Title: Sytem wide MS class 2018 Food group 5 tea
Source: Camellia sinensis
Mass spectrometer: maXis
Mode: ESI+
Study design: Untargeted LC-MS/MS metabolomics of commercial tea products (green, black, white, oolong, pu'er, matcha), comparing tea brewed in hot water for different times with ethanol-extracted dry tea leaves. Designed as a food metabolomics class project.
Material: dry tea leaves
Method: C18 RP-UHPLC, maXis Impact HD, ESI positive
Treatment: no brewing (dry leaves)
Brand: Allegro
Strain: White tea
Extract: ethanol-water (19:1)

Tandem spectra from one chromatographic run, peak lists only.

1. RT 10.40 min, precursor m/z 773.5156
m/z	Int. (%)
184.0733	100.0
194.9999	4.9
495.2932	8.3
519.2905	5.7
771.5146	8.0
772.0110	3.6
773.5170	53.1

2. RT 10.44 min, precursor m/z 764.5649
m/z	Int. (%)
184.0755	5.3
226.9491	2.5
764.5654	100.0

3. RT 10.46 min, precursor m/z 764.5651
m/z	Int. (%)
184.0731	3.3
764.5644	100.0

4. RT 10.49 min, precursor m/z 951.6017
m/z	Int. (%)
681.3451	4.5
951.5981	100.0

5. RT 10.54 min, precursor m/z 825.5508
m/z	Int. (%)
295.8964	5.1
317.8777	4.2
519.2963	20.5
520.3002	3.4
547.3212	8.3
764.5646	3.9
822.5809	2.9
825.5509	100.0

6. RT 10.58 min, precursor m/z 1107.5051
m/z	Int. (%)
939.5999	100.0
940.6023	60.5
941.6113	21.9
942.6024	4.8

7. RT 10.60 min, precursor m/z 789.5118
m/z	Int. (%)
184.0738	13.9
511.2829	7.6
533.2722	8.7
534.2681	3.9
613.4764	5.0
787.4623	4.3
787.5392	24.4
789.5128	100.0

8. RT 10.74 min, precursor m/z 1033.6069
m/z	Int. (%)
862.4863	3.8
965.6171	100.0
966.6247	54.4
967.6202	15.3
968.6238	7.0

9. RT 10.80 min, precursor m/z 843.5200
m/z	Int. (%)
280.2627	3.8
295.8979	5.6
519.2986	5.0
613.4779	13.7
614.4789	21.9
660.5943	4.5
661.6010	4.1
775.5334	100.0
776.5344	59.9
777.5378	11.9
840.4948	4.5

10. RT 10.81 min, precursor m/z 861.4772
m/z	Int. (%)
226.9531	3.5
583.2546	5.7
584.2552	4.0
605.2384	9.5
606.2193	3.5
801.5495	20.7
802.5493	11.2
857.5766	3.0
858.0611	2.9
858.5720	3.5
859.5825	3.0
861.4791	100.0

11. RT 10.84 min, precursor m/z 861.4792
m/z	Int. (%)
583.2482	7.0
584.2629	4.1
605.2341	10.2
606.2384	4.3
801.5421	6.2
802.5280	2.2
857.5844	2.6
858.0790	3.9
858.5787	2.8
859.0816	3.6
859.5814	2.3
861.4767	100.0

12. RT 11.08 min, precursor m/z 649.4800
m/z	Int. (%)
195.9720	4.7
197.0789	7.7
211.0936	68.5
212.0999	15.3
295.8964	4.6
317.8751	10.5
617.4533	100.0
618.4536	40.0
619.4603	12.2
647.4680	6.1
649.4739	17.0

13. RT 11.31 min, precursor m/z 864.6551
m/z	Int. (%)
226.9493	2.7
861.4745	7.8
862.4825	5.0
864.6547	100.0

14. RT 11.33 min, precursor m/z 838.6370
m/z	Int. (%)
262.2552	1.5
298.2710	1.8
644.5930	1.8
662.6063	6.8
663.6129	2.4
675.4948	1.5
680.6208	4.0
681.6252	1.5
835.5923	1.5
838.6365	100.0

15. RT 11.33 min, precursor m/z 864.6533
m/z	Int. (%)
697.4847	2.6
861.4715	6.3
862.4785	3.9
864.6530	100.0

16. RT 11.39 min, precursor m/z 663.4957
m/z	Int. (%)
158.9665	4.4
195.9696	3.3
211.0932	56.5
212.0998	6.8
311.2914	2.8
317.8820	2.6
368.9445	5.2
407.3658	3.1
617.4533	100.0
618.4586	45.7
619.4606	9.2
663.4949	20.4

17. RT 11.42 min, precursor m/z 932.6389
m/z	Int. (%)
226.9508	4.2
861.4819	4.8
863.4926	4.7
864.6531	100.0
865.6541	53.7
866.6595	18.3
886.6338	8.6
929.2300	6.9
930.2383	6.0

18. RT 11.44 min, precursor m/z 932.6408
m/z	Int. (%)
216.9226	5.1
226.9516	9.1
763.4102	5.2
862.4880	5.0
864.6555	100.0
865.6578	52.4
866.6624	13.1
867.6764	4.5
929.2205	4.4
930.6261	4.7

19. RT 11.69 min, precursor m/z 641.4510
m/z	Int. (%)
173.9912	3.7
195.9758	4.0
220.9531	4.3
233.0749	100.0
234.0782	6.7
235.0932	5.3
295.8951	4.4
317.8732	3.7
325.9448	5.6
368.9503	5.1
641.4514	88.6

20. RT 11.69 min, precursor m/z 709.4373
m/z	Int. (%)
233.0758	24.1
234.0802	5.8
317.8782	9.2
641.4518	100.0
642.4578	53.7
643.4556	9.6
706.1332	5.6
707.4548	5.4
707.4932	7.1
709.4467	11.6

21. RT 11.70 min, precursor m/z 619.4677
m/z	Int. (%)
211.0928	47.9
212.0989	8.0
331.9505	7.4
393.9716	5.9
415.9602	4.7
455.9874	4.8
475.9901	10.1
477.9886	11.4
540.0054	35.5
541.0122	4.9
558.0186	12.4
616.5759	10.8
619.4683	100.0

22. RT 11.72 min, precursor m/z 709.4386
m/z	Int. (%)
233.0764	44.7
234.0783	3.5
317.8698	4.0
495.2561	4.7
641.4507	100.0
642.4520	45.1
643.4593	11.4
663.4481	5.8
707.4688	5.1
709.4342	9.7

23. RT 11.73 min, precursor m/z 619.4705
m/z	Int. (%)
211.0933	65.8
212.0947	8.9
351.9589	4.9
386.9619	5.3
393.9778	7.5
413.9728	6.5
455.9866	5.8
475.9890	4.9
477.9890	14.8
540.0029	44.5
558.0172	17.3
619.4693	100.0

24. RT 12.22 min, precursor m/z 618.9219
m/z	Int. (%)
331.9587	20.0
393.9738	29.6
413.9779	25.8
455.9905	27.7
475.9987	21.6
477.9951	42.0
540.0066	79.3
558.0164	62.2
615.5820	100.0
616.5792	63.4

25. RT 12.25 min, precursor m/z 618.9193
m/z	Int. (%)
87.9773	22.7
331.9632	25.1
351.9552	16.4
368.9430	16.4
393.9791	20.7
413.9802	15.7
455.9833	23.9
476.0013	30.3
477.9875	53.0
540.0043	85.7
558.0139	29.2
615.5819	100.0
616.5839	45.0

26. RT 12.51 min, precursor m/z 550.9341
m/z	Int. (%)
152.9648	100.0

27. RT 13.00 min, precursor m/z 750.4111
m/z	Int. (%)
226.9496	8.4
317.8765	9.4
368.9484	5.2
436.9352	8.0
709.3786	100.0
710.3785	36.6
711.3774	39.4
712.3838	17.6

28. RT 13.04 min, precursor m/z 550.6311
m/z	Int. (%)
550.6272	100.0
550.6903	4.5

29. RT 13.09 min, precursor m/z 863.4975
m/z	Int. (%)
226.9509	12.1
317.8789	5.8
583.2589	12.7
584.2538	5.2
587.5583	5.3
605.2253	7.4
607.2544	8.3
641.5393	5.4
861.4721	51.8
863.4919	100.0

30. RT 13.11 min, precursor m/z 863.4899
m/z	Int. (%)
216.9164	3.9
226.9476	5.2
270.9855	4.2
325.2021	3.8
583.2530	10.3
584.2484	5.5
605.2334	3.7
607.2563	9.4
609.2654	10.5
641.5145	7.0
642.5190	3.4
861.4755	65.8
863.4933	100.0

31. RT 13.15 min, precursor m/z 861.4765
m/z	Int. (%)
158.9647	5.6
200.9512	4.6
216.9222	6.5
226.9497	15.2
320.8650	7.4
388.8499	3.8
420.8885	5.4
456.8293	5.1
583.2549	21.7
584.2592	6.5
605.2448	10.3
606.2367	4.1
607.2458	5.7
861.4730	100.0

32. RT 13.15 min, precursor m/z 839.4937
m/z	Int. (%)
158.9625	15.0
226.9504	100.0
294.9390	7.6
336.9244	6.2
362.9249	36.2
430.9116	36.2
498.8986	9.8
583.2512	8.1
613.4794	20.1
614.4866	9.2
615.4959	18.4
617.5133	18.5
837.4786	12.1
839.4916	47.8

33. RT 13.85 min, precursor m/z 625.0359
m/z	Int. (%)
393.9710	2.2
455.9869	2.0
475.9932	2.3
477.9904	4.3
540.0051	11.6
558.0152	3.7
622.0288	100.0
623.0314	18.4

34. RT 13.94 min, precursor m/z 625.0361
m/z	Int. (%)
393.9684	2.2
475.9938	2.7
477.9887	4.2
540.0055	12.4
558.0180	4.0
622.0287	100.0
623.0316	17.9
